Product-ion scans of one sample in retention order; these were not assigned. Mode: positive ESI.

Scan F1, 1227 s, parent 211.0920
84.960[5%];167.061[2%];169.076[28%];170.080[4%];185.072[6%]
192.069[5%];193.076[100%];194.080[14%]

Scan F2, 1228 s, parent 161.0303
55.934[17%];68.943[5%];69.034[5%];69.070[10%];71.052[5%]
71.929[10%];72.937[11%];74.931[8%];79.054[10%];81.033[9%]
84.960[100%];88.005[5%];90.950[7%];100.075[10%];105.044[9%]
105.070[6%];110.010[14%];115.054[5%];117.003[9%];118.064[16%]
130.978[5%];133.035[26%];136.003[8%];142.048[5%];147.982[7%]
149.012[11%];149.027[5%];151.045[6%]

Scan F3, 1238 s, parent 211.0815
84.960[4%];167.061[2%];169.077[27%];170.080[4%];185.071[5%]
192.069[5%];193.076[100%];194.080[15%]

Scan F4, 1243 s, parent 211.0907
84.960[3%];167.061[1%];169.077[13%];170.080[2%];185.071[3%]
192.069[2%];193.077[45%];194.080[7%];195.084[1%];211.087[100%]

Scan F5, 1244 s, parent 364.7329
71.087[8%];117.997[7%];136.933[19%];146.976[8%];151.008[11%]
179.975[8%];188.918[31%];192.958[100%];201.008[7%];206.930[15%]
210.968[43%];217.038[8%];224.938[39%];228.980[41%];250.976[8%]
294.185[10%];303.060[7%];309.908[7%];311.187[12%];312.204[9%]
313.205[16%];321.204[8%];323.231[10%];333.247[13%];335.243[16%]
341.236[21%];342.246[10%];359.247[10%]

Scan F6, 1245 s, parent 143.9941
55.934[5%];56.943[5%];58.960[4%];60.987[6%];62.929[12%]
62.982[10%];64.927[3%];78.997[3%];82.980[5%];84.960[100%]
91.054[17%];93.036[3%];97.971[6%];97.993[5%];98.977[4%]
99.044[3%];100.076[5%];102.973[6%];104.010[7%];106.071[3%]
115.025[3%];116.003[6%];118.066[20%];118.943[7%];121.967[10%]
122.019[7%];123.965[3%];126.969[5%]

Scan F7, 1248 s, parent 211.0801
84.960[5%];167.061[3%];169.076[30%];170.079[4%];185.072[6%]
186.075[2%];192.069[5%];193.076[100%];194.080[16%]

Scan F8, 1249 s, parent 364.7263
136.934[31%];151.007[22%];188.918[100%];192.956[48%];203.035[20%]
204.888[27%];206.928[49%];210.968[36%];228.981[34%];232.924[18%]
244.997[23%];267.096[18%];276.896[21%];277.115[18%];279.215[23%]
280.219[23%];282.906[25%];293.180[24%];297.231[20%];308.928[22%]
311.191[26%];318.924[24%];320.901[19%];327.231[21%];333.253[36%]
341.235[58%];342.241[22%];342.903[19%]

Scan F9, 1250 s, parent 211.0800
84.960[7%];167.061[2%];168.066[1%];169.076[30%];170.080[3%]
185.071[6%];192.069[4%];193.076[100%];194.080[16%];195.083[1%]

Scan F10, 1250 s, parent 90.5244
55.934[25%];55.981[82%];56.964[37%];57.933[15%];60.045[11%]
62.983[8%];64.008[10%];66.045[11%];70.065[19%];71.030[21%]
71.068[11%];72.937[100%];78.000[11%];78.998[9%];81.938[41%]
82.014[79%];86.991[8%];88.077[9%]

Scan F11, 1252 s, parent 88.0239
55.935[15%];55.981[25%];56.964[46%];65.037[8%];70.065[100%]
72.044[7%];72.938[59%];74.935[7%];74.976[5%];79.943[5%]
81.939[11%];82.981[6%];88.024[8%]

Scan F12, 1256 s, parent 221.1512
65.037[8%];81.070[15%];84.010[100%];84.960[84%];85.012[22%]
86.008[16%];95.085[15%];97.969[30%];97.990[11%];100.989[12%]
101.950[26%];102.019[34%];103.023[11%];112.989[12%];113.963[12%]
113.986[13%];115.955[10%];131.002[36%];132.960[14%];133.005[12%]
149.013[20%];159.969[11%];161.029[17%];162.055[9%];176.982[14%]
194.992[13%];201.950[9%];211.064[13%]

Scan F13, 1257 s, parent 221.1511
56.964[12%];84.010[49%];84.960[100%];85.066[8%];97.969[51%]
101.026[8%];101.951[27%];102.020[10%];103.020[8%];104.018[17%]
113.963[10%];113.988[8%];131.004[20%];132.005[12%];132.959[12%]
141.956[11%];149.011[11%];158.969[12%];159.965[8%];159.971[9%]
162.006[7%];169.017[15%];171.890[7%];176.980[14%];177.007[9%]
191.001[14%];206.928[9%];219.100[8%]

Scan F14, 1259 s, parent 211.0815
84.960[5%];167.062[2%];168.067[1%];169.076[27%];170.079[3%]
185.071[5%];192.069[5%];193.076[100%];194.079[14%];195.082[1%]

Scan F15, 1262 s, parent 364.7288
71.087[16%];84.961[23%];136.931[22%];154.943[21%];162.008[15%]
171.141[15%];176.965[23%];188.918[100%];191.939[16%];192.958[43%]
196.951[27%];206.929[52%];210.969[51%];224.938[40%];228.979[67%]
267.106[16%];276.992[21%];278.970[22%];279.219[21%];292.088[22%]
301.081[16%];313.206[30%];323.227[36%];333.251[43%];334.251[21%]
341.239[50%];342.243[21%];343.881[31%]

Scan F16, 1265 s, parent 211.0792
84.960[6%];167.061[3%];169.076[30%];170.080[3%];185.071[4%]
192.069[5%];193.077[100%];194.080[16%]

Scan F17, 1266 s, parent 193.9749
58.961[100%];67.054[12%];74.931[20%];83.016[10%];84.009[21%]
84.960[68%];88.991[9%];96.988[9%];97.101[11%];97.991[23%]
98.975[12%];99.044[9%];100.025[18%];107.049[8%];110.008[31%]
111.010[13%];112.993[12%];115.958[11%];116.964[12%];128.021[14%]
130.015[12%];131.002[25%];131.020[9%];135.044[28%];149.013[9%]
150.008[11%];186.936[13%];192.065[11%]

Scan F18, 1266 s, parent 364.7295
71.086[26%];131.001[27%];188.919[100%];192.958[82%];205.027[35%]
206.928[62%];210.969[52%];232.965[24%];260.911[23%];263.005[26%]
275.046[28%];282.901[34%];290.971[22%];297.881[23%];302.947[22%]
311.189[36%];313.205[26%];318.928[25%];321.092[30%];323.230[48%]
325.035[37%];334.253[32%];339.221[53%];341.239[65%];342.239[23%]
350.881[35%];359.243[26%];363.205[29%]

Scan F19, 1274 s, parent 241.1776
69.071[25%];70.064[11%];70.075[5%];71.085[18%];81.031[100%]
82.980[5%];83.087[10%];84.960[21%];95.086[9%];97.996[5%]
100.990[9%];101.951[11%];109.102[7%];111.118[6%];131.003[10%]
132.082[6%];138.990[9%];139.148[6%];153.090[9%];158.950[6%]
183.133[6%];188.130[7%];195.069[6%];199.999[9%];215.096[6%]
216.097[7%];228.889[6%];233.109[8%]

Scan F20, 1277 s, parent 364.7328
57.070[23%];84.959[31%];85.102[27%];100.025[17%];136.933[55%]
154.941[42%];176.967[20%];188.918[86%];192.959[72%];197.983[37%]
206.928[56%];210.967[100%];212.920[20%];219.021[23%];224.939[39%]
228.980[33%];230.899[17%];234.959[28%];250.938[21%];268.964[17%]
280.223[19%];306.893[17%];311.189[38%];313.206[22%];333.253[29%]
336.259[23%];339.222[22%];341.238[60%]

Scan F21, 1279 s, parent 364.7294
84.959[24%];182.905[22%];188.918[84%];192.958[44%];206.929[100%]
210.966[51%];215.022[22%];228.932[23%];241.033[22%];244.993[43%]
257.145[28%];275.086[22%];281.913[30%];285.917[26%];303.105[22%]
303.131[28%];311.187[38%];313.210[22%];321.213[34%];323.226[53%]
327.229[36%];333.250[38%];339.216[24%];340.903[22%];341.239[66%]
342.238[39%];343.880[26%];359.249[29%]

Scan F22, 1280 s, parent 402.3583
123.965[2%];192.928[2%];210.967[9%];214.013[2%];228.979[3%]
269.088[2%];274.914[2%];279.218[2%];283.031[2%];283.263[100%]
284.267[22%];285.271[4%];293.182[2%];295.195[2%];296.942[3%]
301.141[2%];310.918[2%];312.965[2%];313.206[3%];323.225[2%]
333.253[2%];341.238[5%];341.867[3%];359.871[6%];375.169[2%]
391.158[2%];397.101[2%];402.359[4%]

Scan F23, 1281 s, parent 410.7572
71.085[23%];81.070[23%];84.960[19%];95.086[23%];98.975[17%]
131.001[25%];136.931[23%];161.132[16%];162.975[17%];192.957[100%]
194.992[22%];210.971[63%];228.980[25%];238.031[18%];241.196[17%]
269.030[22%];272.023[17%];311.188[25%];313.208[66%];323.226[60%]
331.217[40%];335.243[21%];339.218[23%];341.235[55%];341.888[17%]
370.885[18%];375.163[27%];393.171[45%]

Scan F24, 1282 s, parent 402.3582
151.009[2%];188.918[4%];192.959[3%];194.992[2%];210.971[3%]
213.000[5%];214.921[2%];228.977[3%];229.006[2%];246.994[2%]
248.919[3%];254.869[1%];257.155[2%];283.264[100%];284.268[20%]
286.959[2%];295.193[2%];297.014[2%];311.193[2%];313.203[3%]
333.247[3%];334.972[2%];335.253[2%];339.220[2%];341.236[4%]
359.244[3%];375.163[2%];389.239[2%]

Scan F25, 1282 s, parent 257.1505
57.069[23%];71.085[50%];74.032[22%];84.009[80%];84.960[100%]
88.074[23%];95.051[68%];97.102[35%];99.083[23%];102.020[70%]
125.037[32%];128.972[22%];134.006[55%];149.010[24%];182.937[22%]
183.071[56%];190.953[24%];190.981[24%];194.909[31%];197.991[21%]
213.047[23%];214.148[21%];222.939[22%];223.133[21%];227.083[43%]
232.928[25%];235.892[24%];250.942[51%]

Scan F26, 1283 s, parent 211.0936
84.960[5%];167.061[2%];169.077[30%];170.079[4%];185.071[7%]
192.069[6%];193.077[100%];194.080[14%];195.084[1%]

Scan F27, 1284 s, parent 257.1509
71.085[40%];83.085[24%];84.010[91%];84.960[100%];102.020[49%]
120.030[21%];125.036[21%];125.087[15%];131.003[34%];132.903[15%]
149.010[26%];154.070[21%];158.930[24%];186.922[30%];194.911[27%]
200.926[25%];209.073[19%];212.920[15%];213.018[17%];213.923[23%]
214.919[17%];221.103[17%];227.081[26%];230.929[22%];232.930[29%]
237.035[24%];248.939[16%];249.072[20%]

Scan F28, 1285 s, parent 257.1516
69.070[27%];84.010[100%];84.960[73%];85.100[15%];97.103[20%]
102.020[74%];120.032[20%];121.032[14%];125.037[40%];131.001[23%]
186.920[16%];191.942[25%];196.140[15%];196.965[14%];207.010[17%]
209.004[17%];217.056[14%];217.938[19%];218.946[20%];219.210[14%]
223.048[16%];223.962[21%];227.082[24%];229.118[18%];230.928[18%]
236.048[15%];247.044[14%];254.947[19%]

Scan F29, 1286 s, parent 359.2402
77.004[8%];84.960[9%];95.018[5%];103.023[8%];127.111[8%]
133.069[8%];154.940[5%];164.080[5%];186.897[6%];207.056[6%]
208.072[5%];245.067[5%];253.978[6%];257.862[6%];263.005[5%]
265.955[5%];274.901[5%];292.981[5%];296.930[5%];297.129[8%]
310.097[6%];315.238[21%];333.249[7%];334.120[5%];334.252[14%]
335.851[5%];339.220[6%];359.241[100%]

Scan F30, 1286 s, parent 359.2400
69.070[5%];77.006[10%];84.960[12%];91.057[6%];95.087[4%]
97.992[4%];99.027[7%];101.042[5%];102.043[8%];116.054[4%]
152.948[4%];158.060[4%];167.018[4%];188.919[8%];205.039[5%]
214.919[5%];216.989[5%];242.965[6%];277.018[4%];287.924[4%]
296.211[6%];297.229[6%];303.162[6%];315.240[5%];320.905[8%]
333.248[19%];357.259[6%];359.242[100%]

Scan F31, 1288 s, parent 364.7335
69.070[21%];71.087[24%];95.048[12%];136.932[31%];154.939[11%]
172.954[16%];188.918[68%];190.924[12%];192.957[100%];206.928[39%]
210.968[37%];224.940[18%];228.981[36%];230.988[16%];256.905[11%]
292.901[13%];303.187[11%];304.167[12%];309.068[10%];311.191[17%]
319.924[13%];321.033[14%];321.208[13%];323.225[19%];324.233[15%]
334.252[14%];341.237[28%];350.042[10%]

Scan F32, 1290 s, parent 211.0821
84.960[5%];167.061[4%];169.076[30%];170.080[4%];185.071[6%]
192.069[5%];193.076[100%];194.080[13%];195.083[1%]

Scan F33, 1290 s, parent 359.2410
71.085[13%];77.006[15%];84.960[9%];95.086[11%];97.102[10%]
97.991[9%];113.041[9%];115.057[7%];119.054[8%];221.880[7%]
233.853[6%];244.995[8%];250.936[9%];270.247[6%];270.890[7%]
277.200[6%];279.064[7%];281.931[6%];286.924[8%];297.128[7%]
297.232[11%];299.086[6%];313.205[10%];332.823[7%];333.249[20%]
334.253[15%];341.240[9%];359.241[100%]

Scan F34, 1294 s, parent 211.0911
84.960[5%];167.061[3%];169.076[30%];170.080[4%];185.072[6%]
192.069[5%];193.077[100%];194.080[16%];195.083[1%]

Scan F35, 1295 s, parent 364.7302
84.961[34%];95.086[39%];123.121[19%];144.945[19%];188.919[72%]
190.952[20%];192.957[100%];208.867[20%];210.971[72%];211.142[21%]
211.972[27%];224.941[28%];246.995[19%];271.900[21%];282.904[26%]
299.172[23%];309.886[22%];313.202[38%];314.209[27%];331.213[31%]
333.251[30%];334.252[26%];339.226[39%];341.237[56%];345.220[20%]
345.869[20%];359.242[23%];363.214[21%]

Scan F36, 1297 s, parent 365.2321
81.033[20%];85.012[11%];85.101[17%];97.993[20%];109.067[12%]
129.070[11%];136.931[45%];153.065[11%];154.942[34%];188.919[100%]
189.920[11%];190.953[18%];192.958[80%];200.009[11%];210.969[67%]
214.917[11%];228.978[48%];246.988[17%];261.098[16%];293.229[12%]
297.879[12%];299.189[12%];311.190[21%];313.205[12%];317.101[14%]
323.225[12%];331.218[18%];341.235[51%]

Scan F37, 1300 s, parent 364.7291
69.069[9%];97.990[14%];136.931[29%];154.943[11%];172.952[14%]
188.919[100%];192.957[55%];206.929[12%];210.968[30%];213.078[14%]
224.937[14%];225.015[11%];228.978[51%];229.039[9%];231.104[9%]
246.989[17%];276.026[10%];301.902[9%];311.188[31%];315.890[14%]
323.229[9%];323.906[15%];333.250[16%];341.238[28%];342.130[9%]
342.239[20%];349.066[14%];359.247[11%]

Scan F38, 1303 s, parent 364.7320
84.961[16%];97.991[18%];131.002[19%];136.930[44%];154.943[16%]
172.952[16%];188.920[55%];192.960[100%];193.959[15%];206.928[32%]
210.969[66%];224.939[28%];228.978[26%];280.220[14%];293.181[21%]
308.909[13%];311.188[44%];313.205[19%];320.903[13%];323.230[25%]
326.344[13%];327.232[16%];332.990[13%];333.249[15%];335.246[22%]
339.226[21%];341.237[44%];359.246[17%]

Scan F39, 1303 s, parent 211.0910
84.960[3%];167.061[1%];168.067[1%];169.077[14%];170.080[2%]
185.071[3%];192.069[3%];193.077[48%];194.080[7%];211.087[100%]

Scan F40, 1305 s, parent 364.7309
131.001[18%];136.932[47%];172.951[14%];186.922[14%];188.917[26%]
192.957[100%];194.961[12%];206.929[33%];210.968[60%];224.938[17%]
228.979[38%];242.077[12%];244.068[12%];245.033[12%];246.991[12%]
297.230[16%];309.192[14%];311.189[48%];312.193[15%];316.915[17%]
321.213[15%];321.898[12%];325.875[15%];334.256[12%];335.250[13%]
341.237[33%];342.243[24%];362.194[15%]

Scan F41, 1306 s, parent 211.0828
84.960[5%];167.061[3%];169.076[34%];170.080[5%];185.072[7%]
192.068[6%];193.076[100%];194.080[17%]

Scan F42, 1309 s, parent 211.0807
84.960[4%];167.061[3%];169.076[28%];170.079[5%];185.072[6%]
192.069[6%];193.077[100%];194.080[15%]

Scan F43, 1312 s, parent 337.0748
81.070[15%];84.959[19%];95.085[19%];131.001[45%];180.923[16%]
183.070[19%];200.931[13%];201.082[22%];203.077[14%];211.103[51%]
223.030[13%];225.058[16%];229.111[71%];244.994[31%];247.122[89%]
263.006[17%];265.023[17%];275.118[14%];281.053[40%];283.032[20%]
285.112[21%];299.062[100%];300.066[17%];300.199[13%];313.205[55%]
323.227[14%];331.213[19%];337.072[32%]

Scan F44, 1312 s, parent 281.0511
56.965[25%];73.047[21%];84.960[100%];97.969[18%];102.021[19%]
181.057[18%];182.939[32%];188.918[37%];190.033[26%];192.952[19%]
196.958[20%];198.940[42%];201.046[50%];211.135[39%];214.955[19%]
216.057[19%];216.954[37%];219.057[24%];219.176[29%];234.960[37%]
235.966[21%];242.947[26%];248.993[29%];257.024[18%];265.020[37%]
267.006[21%];279.092[44%];281.054[23%]

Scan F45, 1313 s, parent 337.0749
81.071[8%];131.001[17%];133.035[7%];151.006[10%];162.918[7%]
203.078[9%];211.101[32%];214.917[8%];225.044[13%];229.113[46%]
230.116[13%];231.147[8%];247.122[66%];248.126[8%];248.939[7%]
248.987[9%];258.878[7%];263.008[9%];281.052[17%];282.054[11%]
283.030[19%];299.063[100%];300.065[18%];301.060[18%];313.204[29%]
314.209[9%];331.215[20%];337.077[18%]

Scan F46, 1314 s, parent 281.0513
57.069[18%];58.962[28%];73.046[43%];84.960[100%];87.043[25%]
93.070[29%];103.980[24%];125.134[28%];131.001[34%];180.886[16%]
192.050[17%];194.887[18%];198.939[74%];213.925[24%];216.953[28%]
225.012[18%];234.959[31%];247.119[17%];248.988[31%];259.948[17%]
265.024[25%];266.020[39%];266.999[75%];267.020[18%];267.997[28%]
273.119[24%];279.095[27%];281.051[37%]

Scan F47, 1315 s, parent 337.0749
83.085[5%];131.002[6%];149.013[5%];151.007[11%];183.070[6%]
206.929[6%];208.033[7%];211.102[18%];214.915[5%];225.045[9%]
229.111[23%];232.964[6%];247.123[37%];248.124[5%];263.002[5%]
265.018[9%];265.134[6%];281.053[28%];282.052[11%];283.032[20%]
291.183[6%];299.063[100%];300.062[24%];301.058[13%];313.206[19%]
314.209[6%];331.217[14%];337.076[12%]

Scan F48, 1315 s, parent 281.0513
73.046[42%];84.960[100%];95.086[23%];103.019[24%];103.979[20%]
190.048[23%];190.951[18%];198.940[51%];199.942[21%];201.047[23%]
202.050[21%];210.897[22%];211.134[22%];215.024[28%];216.951[44%]
225.000[20%];225.043[24%];232.960[19%];234.961[19%];242.950[25%]
245.020[24%];249.992[24%];251.118[29%];265.021[43%];267.000[71%]
268.000[30%];279.094[37%];281.050[50%]

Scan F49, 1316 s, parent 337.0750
73.048[8%];84.960[11%];95.085[5%];131.002[8%];149.011[5%]
169.018[7%];183.070[6%];190.064[5%];205.003[4%];205.111[9%]
211.101[19%];225.045[9%];229.020[5%];229.112[16%];237.028[5%]
247.125[16%];265.021[8%];281.051[15%];282.055[4%];283.032[17%]
285.010[5%];295.192[6%];299.062[100%];300.063[29%];301.057[17%]
313.206[9%];317.202[5%];337.074[22%]

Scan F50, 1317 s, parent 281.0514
73.046[49%];84.960[100%];85.102[42%];93.068[38%];98.975[33%]
107.087[32%];112.083[21%];118.036[23%];121.103[22%];131.001[55%]
133.100[23%];146.023[29%];198.942[30%];201.046[33%];206.968[22%]
216.949[68%];233.108[32%];234.963[79%];236.935[22%];238.967[23%]
239.061[23%];240.088[22%];248.989[40%];261.921[28%];265.020[75%]
266.999[69%];267.997[34%];281.051[96%]

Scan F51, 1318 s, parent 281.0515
56.964[50%];73.047[100%];79.055[57%];84.959[80%];95.085[62%]
103.981[54%];178.905[34%];183.069[80%];188.918[43%];206.926[41%]
211.135[45%];216.954[41%];217.951[57%];219.019[42%];221.044[37%]
224.936[46%];234.961[52%];242.952[55%];248.987[45%];252.870[35%]
265.020[97%];267.000[96%];267.015[55%];267.999[43%];269.001[61%]
269.897[35%];279.093[41%];281.053[38%]

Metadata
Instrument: maXis
Run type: blank
Project: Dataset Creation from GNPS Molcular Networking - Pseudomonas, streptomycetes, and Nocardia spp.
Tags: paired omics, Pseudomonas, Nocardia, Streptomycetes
